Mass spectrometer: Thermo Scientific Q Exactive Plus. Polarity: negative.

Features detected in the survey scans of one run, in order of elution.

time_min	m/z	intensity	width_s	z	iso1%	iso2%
0.87	213.1247	2.6e5	5	-	-	-
0.87	309.1099	2.5e5	5	-	-	-
0.87	229.0354	2.0e5	5	-	-	-
0.88	158.9786	8.5e5	3	-	-	-
0.88	277.1195	4.5e5	4	-	-	-
0.88	214.0214	2.4e5	9	-	-	-
0.88	310.1140	1.9e5	3	-	-	-
0.88	237.0077	1.7e5	4	-	-	-
0.88	253.1307	1.5e5	6	-	-	-
0.88	360.1778	1.3e5	5	-	-	-
0.89	241.0831	6.5e5	5	1	9	-
0.89	200.9719	4.6e5	3	-	-	-
0.89	147.0663	3.3e5	5	-	-	-
0.89	215.1402	2.5e5	5	-	-	-
0.89	277.0594	2.1e5	5	-	-	-
0.89	180.0302	1.8e5	3	-	-	-
0.89	270.0478	8.8e4	6	-	-	-
0.91	210.0408	7.7e5	3	-	-	-
0.91	184.9943	7.1e5	5	-	-	-
0.91	130.0510	6.1e5	8	-	-	-
0.91	302.0279	5.9e5	5	-	-	-
0.91	189.0405	5.8e5	8	-	-	-
0.91	117.0126	4.8e5	7	-	-	-
0.91	318.9982	4.1e5	5	-	-	-
0.91	297.0826	3.4e5	5	-	-	-
0.91	179.0020	3.3e5	4	-	-	-
0.91	286.0419	2.4e5	3	-	-	-
0.91	187.0248	2.3e5	6	-	-	-
0.91	270.0621	2.1e5	4	-	-	-
0.91	304.0786	1.9e5	7	-	-	-
0.91	211.0724	1.9e5	5	-	-	-
0.91	328.1513	1.7e5	6	-	-	-
0.91	244.0827	1.4e5	8	-	-	-
0.91	245.0302	1.4e5	5	-	-	-
0.91	308.9691	1.3e5	5	-	-	-
0.91	358.0543	1.1e5	5	-	-	-
0.91	310.9575	1.0e5	6	-	-	-
0.91	286.0544	9.6e4	7	-	-	-
0.91	171.0299	8.4e4	6	-	-	-
0.91	135.0121	8.3e4	3	-	-	-
0.92	257.0155	9.7e5	5	1	15	22
0.92	200.0565	8.7e5	4	-	-	-
0.92	186.0772	5.6e5	4	-	-	-
0.92	117.1530	4.6e5	5	-	-	-
0.92	361.0887	4.4e5	5	-	-	-
0.92	288.0126	4.0e5	5	-	-	-
0.92	303.0210	3.1e5	5	-	-	-
0.92	117.0285	2.8e5	7	-	-	-
0.92	408.1146	2.5e5	5	-	-	-
0.92	294.9710	2.4e5	5	-	-	-
0.92	145.0506	2.3e5	6	-	-	-
0.92	173.0455	2.2e5	8	-	-	-
0.92	279.9899	2.2e5	5	-	-	-
0.92	217.9708	2.1e5	10	-	-	-
0.92	215.0562	2.1e5	8	-	-	-
0.92	97.4393	2.0e5	3	-	-	-
0.92	252.9426	1.9e5	7	-	-	-
0.92	380.1561	1.9e5	5	-	-	-
0.92	410.1300	1.6e5	5	-	-	-
0.92	259.0459	1.5e5	5	-	-	-
0.92	385.0997	1.5e5	5	-	-	-
0.92	276.1450	1.4e5	4	-	-	-
0.92	117.3339	1.1e5	7	-	-	-
0.92	412.9976	1.1e5	5	-	-	-
0.92	272.0264	9.7e4	4	-	-	-
0.93	391.0193	9.7e5	6	1	17	-
0.93	359.1096	7.7e5	5	1	20	-
0.93	125.0355	7.1e5	9	-	-	-
0.93	188.0928	5.8e5	5	-	-	-
0.93	394.1717	5.1e5	5	-	-	-
0.93	459.1356	5.0e5	5	1	19	-
0.93	269.0528	4.8e5	5	-	-	-
0.93	288.9968	3.6e5	6	-	-	-
0.93	116.7068	2.4e5	6	-	-	-
0.93	500.1620	1.7e5	5	-	-	-
0.93	303.0124	1.2e5	4	-	-	-
0.93	236.0493	1.1e5	5	-	-	-
0.93	413.0103	9.6e4	6	-	-	-
0.93	202.1084	8.5e4	4	-	-	-
0.93	258.9861	8.2e4	5	-	-	-
0.95	277.0863	5.6e5	8	-	-	-
0.95	428.9852	3.1e5	5	-	-	-
0.95	246.0982	1.6e5	7	-	-	-
0.95	292.1149	1.4e5	7	-	-	-
0.95	159.0663	1.1e5	7	-	-	-
0.95	310.0414	9.8e4	6	-	-	-
0.95	214.9963	8.6e4	6	-	-	-
0.95	199.0612	8.3e4	3	-	-	-
0.96	91.0037	2.0e5	36	-	-	-
0.96	117.3319	1.2e5	5	-	-	-
0.97	116.9790	3.9e5	6	-	-	-
0.97	287.9573	3.4e5	8	-	-	-
0.97	160.0074	8.0e4	7	-	-	-
0.98	288.9653	4.4e5	8	-	-	-
0.98	153.0323	2.2e5	4	-	-	-
1.00	218.0127	2.2e5	7	-	-	-
1.00	201.0405	3.1e5	8	1	11	-
1.00	296.9732	2.2e5	7	-	-	-
1.00	257.9474	1.2e5	8	-	-	-
1.01	224.9521	1.8e5	11	-	-	-
1.03	259.1299	3.4e5	8	1	16	-
1.03	185.0068	9.7e4	10	-	-	-
1.03	216.9442	2.6e5	14	-	-	-
1.04	187.1089	3.1e5	7	1	9	-
1.05	201.9970	1.3e5	14	-	-	-
1.06	165.0750	1.1e5	7	-	-	-
1.07	158.9786	6.2e5	4	1	11	14
1.07	128.9596	1.4e5	11	-	-	-
1.07	145.0983	1.2e5	5	-	-	-
1.08	174.9562	4.5e5	8	1	3	-
1.12	261.9419	9.4e4	14	-	-	-
1.14	146.9660	1.5e5	13	-	-	-
1.17	198.9365	3.7e5	14	-	-	-
1.17	146.9387	1.4e5	14	-	-	-
1.17	105.0193	9.9e4	9	-	-	-
1.17	207.9313	2.7e5	12	-	-	-
1.20	190.9286	2.1e5	14	-	-	-
1.23	115.0037	3.4e5	6	1	4	-
1.24	235.9263	2.7e5	11	1	4	-
1.24	231.9317	1.4e5	24	-	-	-
1.26	321.0828	1.4e5	4	-	-	-
1.26	270.1571	1.2e5	2	-	-	-
1.26	242.0783	1.0e5	4	-	-	-
1.26	261.1092	9.5e4	2	-	-	-
1.27	189.0405	1.0e6	3	-	-	-
1.27	160.0615	9.6e5	3	-	-	-
1.27	159.0299	9.5e5	3	-	-	-
1.27	232.0463	9.4e5	2	-	-	-
1.27	155.0462	9.1e5	3	-	-	-
1.27	101.0244	8.9e5	4	-	-	-
1.27	203.0198	8.7e5	3	-	-	-
1.27	238.0721	8.6e5	2	1	10	-
1.27	191.0561	8.1e5	3	-	-	-
1.27	224.0235	8.1e5	3	-	-	-
1.27	201.0881	7.5e5	3	-	-	-
1.27	133.0507	7.2e5	3	-	-	-
1.27	119.0348	7.1e5	3	-	-	-
1.27	173.0568	7.0e5	3	-	-	-
1.27	207.0510	7.0e5	3	1	8	-
1.27	228.0991	7.0e5	3	-	-	-
1.27	187.0724	6.7e5	3	-	-	-
1.27	216.0513	6.5e5	3	-	-	-
1.27	245.0779	6.5e5	3	-	-	-
1.27	116.0717	6.4e5	4	-	-	-
1.27	108.0203	6.3e5	2	-	-	-
1.27	138.0196	6.2e5	3	-	-	-
1.27	158.0458	6.1e5	3	-	-	-
1.27	275.0885	5.9e5	3	-	-	-
1.27	204.0514	5.9e5	3	-	-	-
1.27	154.0146	5.8e5	3	-	-	-
1.27	192.0337	5.4e5	3	-	-	-
1.27	206.0492	4.9e5	2	-	-	-
1.27	264.0738	4.9e5	3	-	-	-
1.27	164.0579	4.8e5	2	-	-	-
1.27	242.1148	4.8e5	3	-	-	-
1.27	201.1245	4.7e5	3	-	-	-
1.27	217.0829	4.2e5	3	-	-	-
1.27	395.1315	4.1e5	2	-	-	-
1.27	181.0369	3.8e5	2	-	-	-
1.27	367.1368	3.8e5	2	-	-	-
1.27	324.0946	3.7e5	3	-	-	-
1.27	187.1089	3.6e5	9	-	-	-
1.27	93.0457	3.6e5	3	-	-	-
1.27	255.0373	3.5e5	2	-	-	-
1.27	163.0612	3.4e5	3	-	-	-
1.27	256.0939	3.3e5	3	-	-	-
1.27	190.0722	3.3e5	3	-	-	-
1.27	330.1307	3.2e5	2	-	-	-
1.27	184.0728	3.2e5	3	-	-	-
1.27	444.1374	3.1e5	2	-	-	-
1.27	185.0568	3.0e5	3	-	-	-
1.27	216.0990	3.0e5	2	-	-	-
1.27	234.0618	2.9e5	3	-	-	-
1.27	186.0772	2.9e5	6	-	-	-
1.27	214.0721	2.9e5	3	-	-	-
1.27	110.0247	2.8e5	3	-	-	-
1.27	332.0670	2.8e5	2	-	-	-
1.27	304.0680	2.7e5	2	-	-	-
1.27	171.0775	2.7e5	3	-	-	-
1.27	116.0353	2.6e5	3	-	-	-
1.27	200.0565	2.6e5	3	-	-	-
1.27	92.0254	2.6e5	3	-	-	-
1.27	136.0282	2.6e5	2	-	-	-
1.27	257.0782	2.6e5	2	-	-	-
1.27	217.0354	2.5e5	6	-	-	-
1.27	85.0294	2.5e5	3	-	-	-
1.27	157.0141	2.5e5	3	-	-	-
1.27	94.0298	2.5e5	3	-	-	-
1.27	204.0336	2.5e5	2	-	-	-
1.27	345.1302	2.5e5	3	-	-	-
1.27	221.0667	2.4e5	3	-	-	-
1.27	323.0985	2.4e5	3	-	-	-
1.27	232.0826	2.3e5	3	-	-	-
1.27	318.1305	2.3e5	3	-	-	-
1.27	495.1830	2.2e5	2	-	-	-
1.27	235.0825	2.2e5	3	-	-	-
1.27	216.0878	2.2e5	4	-	-	-
1.27	187.0361	2.2e5	3	-	-	-
1.27	142.0508	2.2e5	3	-	-	-
1.27	156.0303	2.1e5	4	-	-	-
1.27	251.0773	2.1e5	3	-	-	-
1.27	246.0618	2.1e5	3	-	-	-
1.27	313.1405	2.0e5	2	-	-	-
1.27	217.1194	2.0e5	6	-	-	-
1.27	231.0985	2.0e5	3	-	-	-
1.27	275.1249	2.0e5	3	-	-	-
1.27	346.1252	2.0e5	3	-	-	-
1.27	442.1564	2.0e5	3	-	-	-
1.27	201.0516	1.9e5	2	-	-	-
1.27	288.0361	1.9e5	2	-	-	-
1.27	206.0670	1.9e5	3	-	-	-
1.27	194.0128	1.8e5	2	-	-	-
1.27	473.1515	1.8e5	4	-	-	-
1.27	180.0526	1.7e5	2	-	-	-
1.27	280.1037	1.7e5	3	-	-	-
1.27	319.1146	1.7e5	2	-	-	-
1.27	363.1409	1.7e5	3	-	-	-
1.27	247.0936	1.7e5	3	-	-	-
1.27	233.0667	1.7e5	3	-	-	-
1.27	203.0563	1.7e5	2	-	-	-
1.27	249.0615	1.7e5	3	-	-	-
1.27	143.0351	1.7e5	3	-	-	-
1.27	189.0769	1.6e5	2	-	-	-
1.27	261.0727	1.6e5	2	-	-	-
1.27	175.0611	1.6e5	3	-	-	-
1.27	190.0182	1.6e5	3	-	-	-
1.27	257.1143	1.5e5	2	-	-	-
1.27	219.0510	1.5e5	3	-	-	-
1.27	188.0928	1.5e5	3	-	-	-
1.27	115.0399	1.5e5	4	-	-	-
1.27	196.0614	1.5e5	2	-	-	-
1.27	322.1144	1.5e5	3	-	-	-
1.27	276.0726	1.5e5	3	-	-	-
1.27	217.0718	1.5e5	2	-	-	-
1.27	308.0989	1.5e5	3	-	-	-
1.27	262.0931	1.5e5	3	-	-	-
1.27	305.1353	1.4e5	3	-	-	-
1.27	220.0827	1.4e5	3	-	-	-
1.27	173.0456	1.4e5	6	-	-	-
1.27	344.1465	1.4e5	2	-	-	-
1.27	332.1098	1.3e5	4	-	-	-
1.27	330.9418	1.3e5	3	-	-	-
1.27	193.0716	1.3e5	3	-	-	-
1.27	419.1308	1.3e5	3	-	-	-
1.27	250.0932	1.3e5	3	-	-	-
1.27	248.0774	1.3e5	3	-	-	-
1.27	112.0403	1.3e5	5	-	-	-
1.27	198.0408	1.3e5	4	-	-	-
1.27	300.1200	1.3e5	2	-	-	-
1.27	295.1033	1.2e5	2	-	-	-
1.27	226.0834	1.2e5	2	-	-	-
1.27	377.1201	1.2e5	5	-	-	-
1.27	273.1093	1.2e5	3	-	-	-
1.27	223.0822	1.2e5	3	-	-	-
1.27	303.1199	1.2e5	3	-	-	-
1.27	237.0618	1.2e5	3	-	-	-
1.27	201.0407	1.2e5	11	-	-	-
1.27	330.1668	1.2e5	3	-	-	-
1.27	278.0340	1.2e5	4	-	-	-
1.27	184.0617	1.2e5	3	-	-	-
1.27	288.1201	1.2e5	2	-	-	-
1.27	127.0513	1.2e5	3	-	-	-
1.27	418.1463	1.2e5	2	-	-	-
1.27	359.1570	1.2e5	2	-	-	-
1.27	171.0299	1.1e5	3	-	-	-
1.27	272.0776	1.1e5	2	-	-	-
1.27	332.1463	1.1e5	2	-	-	-
1.27	453.1725	1.1e5	3	-	-	-
1.27	136.0403	1.1e5	4	-	-	-
1.27	358.1255	1.1e5	2	-	-	-
1.27	143.0462	1.0e5	2	-	-	-
1.27	163.0248	1.0e5	3	-	-	-
1.27	244.0941	1.0e5	3	-	-	-
1.27	134.0472	1.0e5	3	-	-	-
1.27	277.0564	9.7e4	4	-	-	-
1.27	262.0391	9.4e4	3	-	-	-
1.27	276.1090	9.3e4	3	-	-	-
1.27	98.0247	9.3e4	4	-	-	-
1.27	240.0878	8.9e4	2	-	-	-
1.27	168.9813	8.8e4	4	-	-	-
1.27	316.1149	8.7e4	4	-	-	-
1.27	234.0442	8.5e4	4	-	-	-
1.27	258.0620	8.4e4	8	-	-	-
1.27	212.0565	8.4e4	3	-	-	-
1.27	287.0886	8.2e4	7	-	-	-
1.27	349.1616	8.1e4	3	-	-	-
1.27	302.1356	8.0e4	3	-	-	-
1.29	269.0528	3.3e5	5	-	-	-
1.29	214.0219	2.9e5	7	-	-	-
1.29	373.2091	2.6e5	4	-	-	-
1.29	361.0890	2.2e5	5	-	-	-
1.29	182.0460	2.2e5	4	-	-	-
1.30	306.0579	2.5e5	7	-	-	-
1.30	180.0302	1.4e5	4	-	-	-
1.30	188.0653	9.1e4	6	-	-	-
1.30	303.0834	8.1e4	7	-	-	-
1.31	170.0459	2.6e5	4	-	-	-
1.31	173.0819	2.0e5	4	-	-	-
1.31	356.0849	1.2e5	4	-	-	-
1.33	144.0666	4.0e5	4	-	-	-
1.33	166.0002	1.7e5	4	-	-	-
1.33	171.0412	1.7e5	6	-	-	-
1.33	222.9917	1.6e5	4	-	-	-
1.33	96.9695	1.6e5	27	-	-	-
1.33	162.0422	1.6e5	4	-	-	-
1.33	102.0560	1.3e5	7	-	-	-
1.33	521.2098	1.2e5	4	-	-	-
1.33	382.1731	1.0e5	4	-	-	-
1.33	189.0535	8.5e4	5	-	-	-
1.34	187.0249	1.5e5	7	-	-	-
1.34	144.0303	1.4e5	8	-	-	-
1.34	100.0404	1.2e5	9	-	-	-
1.34	248.0541	1.2e5	4	-	-	-
1.35	164.0718	9.2e5	9	1	11	-
1.35	132.0303	4.2e5	14	-	-	-
1.35	596.1336	3.3e5	3	1	33	23
1.35	327.1310	3.1e5	4	-	-	-
1.35	226.0722	2.6e5	4	-	-	-
1.35	163.0401	2.2e5	4	-	-	-
1.35	325.9970	1.3e5	4	-	-	-
1.35	312.0950	1.0e5	4	-	-	-
1.35	331.1513	9.9e4	5	-	-	-
1.35	461.0653	9.2e4	4	-	-	-
1.35	334.0049	9.2e4	4	-	-	-
1.35	119.0503	8.9e4	4	-	-	-
1.36	203.1039	5.9e5	3	1	12	-
1.36	383.1224	4.9e5	3	1	21	-
1.36	231.1351	4.1e5	4	1	14	-
1.36	399.0963	2.8e5	4	1	23	-
1.36	174.0772	1.6e5	10	-	-	-
1.36	532.0785	1.5e5	4	-	-	-
1.36	181.0636	1.4e5	4	-	-	-
1.36	320.0751	1.3e5	4	-	-	-
1.36	332.0991	1.2e5	4	-	-	-
1.36	199.0725	1.2e5	4	-	-	-
1.36	776.2222	1.1e5	3	-	-	-
1.36	604.1416	9.6e4	3	-	-	-
1.36	250.0582	8.8e4	3	-	-	-
1.36	159.0663	8.8e4	11	-	-	-
1.36	336.0492	8.2e4	5	-	-	-
1.37	274.1047	2.4e5	4	-	-	-
1.37	230.0671	2.4e5	6	-	-	-
1.37	548.1037	1.2e5	4	-	-	-
1.37	270.1098	1.0e5	3	-	-	-
1.37	533.0855	9.3e4	4	-	-	-
1.37	218.0129	8.1e4	16	-	-	-
1.38	117.0146	8.5e5	3	-	-	-
1.38	257.0781	3.8e5	5	1	13	-
1.38	352.0126	2.6e5	6	1	15	-
1.38	360.0204	2.2e5	5	1	22	-
1.38	261.9418	1.1e5	5	-	-	-
1.38	185.0068	9.4e4	8	-	-	-
1.39	130.0510	5.2e5	6	-	-	-
1.39	88.0404	1.6e5	8	-	-	-
1.39	223.0284	1.4e5	5	-	-	-
1.39	339.0932	1.1e5	13	-	-	-
1.39	258.1460	7.9e4	7	-	-	-
1.41	273.0019	4.1e5	11	1	10	-
1.41	495.1831	3.3e5	5	1	19	-
1.41	325.1143	1.5e5	5	-	-	-
1.42	230.1147	1.8e5	4	-	-	-
1.42	482.0996	1.2e5	3	-	-	-
1.42	224.1041	9.0e4	5	-	-	-
1.43	116.9774	6.9e5	7	-	-	-
1.43	115.0038	4.8e5	4	-	-	-
1.43	289.9687	8.6e4	11	-	-	-
1.44	218.0671	4.2e5	5	-	-	-
1.44	179.0020	2.9e5	5	-	-	-
1.44	346.1619	2.3e5	5	1	17	-
1.44	260.0233	1.8e5	5	-	-	-
1.44	381.1336	1.3e5	9	-	-	-
1.44	259.0040	1.3e5	10	-	-	-
1.44	244.1303	1.2e5	5	-	-	-
1.44	547.1815	1.0e5	5	-	-	-
1.44	214.9964	9.5e4	11	-	-	-
1.45	287.9574	8.4e5	11	-	-	-
1.45	117.0602	6.2e5	4	-	-	-
1.45	116.7065	2.7e5	7	-	-	-
1.46	585.2147	5.5e5	4	1	32	-
1.46	391.0196	1.7e5	8	-	-	-
1.47	142.0508	5.1e5	5	-	-	-
1.47	400.1109	3.5e5	4	-	-	-
1.47	117.3322	2.5e5	4	-	-	-
1.47	88.0040	1.4e5	155	-	-	-
1.47	274.1408	8.9e4	6	-	-	-
1.47	282.0843	7.9e4	8	-	-	-
1.48	288.9655	9.6e5	9	-	-	-
1.48	235.0460	8.1e5	5	1	11	-
1.48	296.9732	3.1e5	10	-	-	-
1.48	520.1781	1.8e5	5	-	-	-
1.48	420.0599	1.6e5	8	-	-	-
1.49	246.0619	1.0e6	5	1	15	-
1.49	310.0413	5.1e5	10	1	15	-
1.49	385.1001	2.7e5	4	-	-	-
1.49	216.9443	2.7e5	15	-	-	-
1.49	228.0513	2.2e5	4	-	-	-
1.49	97.4394	1.4e5	6	-	-	-
1.49	375.0419	1.1e5	9	-	-	-
1.49	100.0040	1.1e5	5	-	-	-
1.49	314.0884	1.0e5	4	-	-	-
